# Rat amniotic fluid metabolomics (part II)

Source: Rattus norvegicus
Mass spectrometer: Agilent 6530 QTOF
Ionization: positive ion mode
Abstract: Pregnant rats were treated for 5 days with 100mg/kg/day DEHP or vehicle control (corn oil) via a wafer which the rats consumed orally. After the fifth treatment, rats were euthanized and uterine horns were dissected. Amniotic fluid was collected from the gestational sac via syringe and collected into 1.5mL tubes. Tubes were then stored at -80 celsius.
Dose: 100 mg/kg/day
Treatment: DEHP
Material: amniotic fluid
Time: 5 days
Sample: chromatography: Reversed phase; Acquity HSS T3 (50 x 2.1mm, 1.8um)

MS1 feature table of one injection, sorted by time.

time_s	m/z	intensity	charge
1343	291.642	4.5e3	-
1343	617.278	3.7e3	-
1343	531.335	3.5e3	-
1343	532.805	3.3e3	-
1343	626.286	3.2e3	-
1343	556.440	2.7e3	-
1343	560.802	2.6e3	-
1343	563.809	2.1e3	-
1343	570.799	2.1e3	-
1343	555.651	2.1e3	-
1343	366.293	2.1e3	-
1343	512.413	2.0e3	-
1343	574.306	1.9e3	-
1343	373.869	9.5e3	-
1343	606.414	8.7e3	-
1343	282.652	7.8e3	2
1343	309.632	5.9e3	-
1343	805.005	5.8e3	-
1343	583.305	5.4e3	2
1343	453.798	4.9e3	1
1343	284.644	4.8e3	-
1343	288.142	4.7e3	-
1343	624.286	4.7e3	-
1343	543.324	4.4e3	2
1343	780.978	4.2e3	-
1343	561.808	3.4e3	-
1343	267.170	3.4e3	-
1343	628.292	3.2e3	1
1343	539.291	3.2e3	-
1343	240.100	2.9e3	-
1343	533.338	2.8e3	-
1343	835.993	2.7e3	-
1343	330.623	2.4e3	-
1343	548.809	2.4e3	-
1343	529.799	2.2e3	-
1343	792.975	2.1e3	-
1343	623.363	2.0e3	-
1344	552.320	1.2e4	2
1344	602.298	9.5e3	1
1344	446.791	6.8e3	2
1344	331.622	2.9e3	-
1344	600.468	2.3e3	-
1344	430.781	2.0e3	-
1344	693.477	9.7e3	-
1344	737.504	5.7e3	1
1344	425.765	2.0e3	-
1344	644.489	2.0e3	-
1345	399.287	3.0e3	-
1345	433.253	2.5e3	-
1345	280.264	8.5e3	-
1345	333.241	7.9e3	-
1345	416.773	7.0e3	2
1345	277.214	4.8e3	-
1345	471.300	4.1e3	1
1345	446.286	3.9e3	-
1345	468.299	3.8e3	-
1345	490.308	2.7e3	-
1345	443.323	2.4e3	-
1345	467.300	2.2e3	-
1345	159.610	2.0e3	-
1346	618.353	1.0e4	1
1346	317.662	7.7e3	-
1346	176.612	7.7e3	2
1346	311.191	7.4e3	-
1346	303.244	5.9e3	-
1346	413.732	5.4e3	-
1346	424.270	3.4e3	-
1346	597.369	3.0e3	-
1346	156.099	2.7e3	-
1346	382.264	2.4e3	-
1346	338.260	2.4e3	-
1346	676.411	2.0e3	-
1346	825.551	2.0e3	-
1346	357.205	4.7e3	-
1346	539.397	4.6e3	1
1346	329.245	3.7e3	-
1346	155.106	3.7e3	-
1346	287.676	3.2e3	-
1346	394.759	3.2e3	-
1346	579.336	2.8e3	1
1346	395.260	2.7e3	-
1346	292.215	2.5e3	-
1346	271.162	2.0e3	-
1346	343.226	2.0e3	-
1347	324.163	1.1e4	-
1347	469.311	8.4e3	-
1347	175.113	7.3e3	2
1347	273.180	7.0e3	-
1347	328.162	6.3e3	-
1347	299.188	5.2e3	-
1347	324.241	5.1e3	-
1347	502.323	3.9e3	-
1347	415.281	3.5e3	-
1347	354.207	3.4e3	-
1347	497.354	2.6e3	-
1347	183.577	2.5e3	-
1347	334.242	2.3e3	-
1347	451.258	2.3e3	-
1347	535.331	2.2e3	-
1347	788.510	1.9e3	-
